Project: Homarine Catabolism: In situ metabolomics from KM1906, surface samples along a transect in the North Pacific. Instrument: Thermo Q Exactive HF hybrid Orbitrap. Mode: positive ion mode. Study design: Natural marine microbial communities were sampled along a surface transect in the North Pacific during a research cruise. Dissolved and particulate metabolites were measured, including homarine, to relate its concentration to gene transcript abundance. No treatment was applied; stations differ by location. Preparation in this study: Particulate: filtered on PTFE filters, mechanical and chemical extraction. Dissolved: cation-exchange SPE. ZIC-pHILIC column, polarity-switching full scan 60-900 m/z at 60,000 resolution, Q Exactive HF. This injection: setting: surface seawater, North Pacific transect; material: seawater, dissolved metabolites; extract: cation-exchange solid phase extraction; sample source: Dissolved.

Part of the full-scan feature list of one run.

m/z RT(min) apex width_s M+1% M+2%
180.096 5.62 4.1e4 20 - -
151.092 5.62 3.8e4 36 - -
149.060 5.62 3.3e4 14 - -
141.162 5.62 3.1e4 16 - -
139.050 5.62 2.3e4 6 - -
199.054 5.62 2.0e4 9 - -
216.095 5.64 4.8e4 99 - -
140.640 5.64 4.5e4 28 - -
124.040 5.64 4.4e4 16 - -
141.510 5.64 4.3e4 19 - -
208.128 5.64 4.2e4 96 - -
424.264 5.65 5.3e4 23 - -
355.369 5.65 3.4e4 13 - -
146.067 5.65 3.0e4 20 - -
243.055 5.65 2.2e4 5 - -
119.061 5.67 6.6e4 35 - -
200.134 5.67 4.5e4 29 - -
163.056 5.67 2.4e4 5 - -
182.109 5.68 4.2e4 39 - -
101.108 5.68 3.9e4 23 - -
332.186 5.68 2.7e4 39 - -
172.097 5.68 2.3e4 11 - -
70.041 5.68 2.1e4 9 - -
96.077 5.70 3.4e4 27 - -
107.061 5.71 2.5e4 11 - -
104.037 5.71 2.0e4 13 - -
79.042 5.73 2.1e4 12 - -
342.108 5.74 5.4e4 22 - -
170.154 5.74 3.2e4 12 - -
318.301 5.74 2.4e4 8 - -
493.328 5.74 2.1e4 30 - -
95.070 5.74 2.0e4 8 - -
123.971 5.74 2.0e4 7 - -
335.979 5.76 4.9e4 19 - -
354.994 5.76 3.2e4 8 - -
186.186 5.78 3.0e4 14 - -
234.918 5.78 2.3e4 7 - -
117.103 5.78 2.2e4 6 - -
112.095 5.79 6.1e4 15 - -
313.997 5.79 5.0e4 134 - -
149.060 5.79 3.1e4 15 - -
106.053 5.79 2.9e4 31 - -
73.066 5.79 2.9e4 28 - -
140.986 5.79 2.5e4 17 - -
137.108 5.79 2.4e4 17 - -
101.080 5.79 1.9e4 8 - -
261.121 5.81 6.2e4 79 - -
144.928 5.81 3.7e4 36 - -
339.088 5.81 2.8e4 19 - -
77.039 5.81 2.4e4 22 - -
84.058 5.82 2.9e4 8 - -
536.166 5.82 2.8e4 55 - -
209.013 5.82 2.2e4 13 - -
127.062 5.82 1.6e4 8 - -
104.107 5.84 2.2e4 8 - -
133.106 5.84 2.1e4 27 - -
183.150 5.84 1.9e4 75 - -
134.091 5.86 4.4e4 9 - -
227.301 5.86 3.2e4 32 - -
186.197 5.86 2.6e4 45 - -
126.066 5.86 1.7e4 26 - -
123.056 5.87 2.1e4 44 - -
105.034 5.87 2.0e4 44 - -
98.091 5.89 4.9e4 6 - -
140.143 5.89 3.1e4 31 - -
126.128 5.89 2.8e4 11 - -
128.144 5.89 2.5e4 67 - -
401.888 5.89 2.1e4 16 - -
157.170 5.89 1.9e4 48 - -
191.164 5.90 2.5e4 17 - -
316.189 5.90 1.6e4 34 - -
97.065 5.90 1.5e4 42 - -
127.051 5.92 1.9e4 9 - -
102.067 5.93 5.0e4 23 - -
114.105 5.93 2.0e4 67 - -
425.268 5.93 1.8e4 5 - -
125.091 5.95 4.6e4 189 - -
318.028 5.95 3.7e4 73 - -
398.375 5.95 2.7e4 25 - -
181.123 5.95 2.2e4 56 - -
62.044 5.95 1.8e4 17 - -
62.037 5.95 1.7e4 10 - -
121.072 5.96 3.2e4 20 - -
475.298 5.96 2.0e4 9 - -
180.982 5.96 1.7e4 12 - -
322.911 5.96 1.5e4 5 - -
360.181 5.98 2.6e4 32 - -
198.185 5.98 2.3e4 85 - -
100.040 5.98 1.8e4 9 - -
311.149 5.98 1.7e4 16 - -
67.030 5.98 1.6e4 10 - -
209.154 5.98 1.5e4 8 - -
195.027 5.99 5.3e4 37 - -
399.892 5.99 2.0e4 14 - -
311.021 5.99 2.0e4 8 - -
84.081 6.01 1.7e4 43 - -
108.045 6.01 1.6e4 16 - -
110.061 6.01 1.6e4 21 - -
218.212 6.03 2.1e4 64 - -
135.097 6.04 4.3e4 9 - -
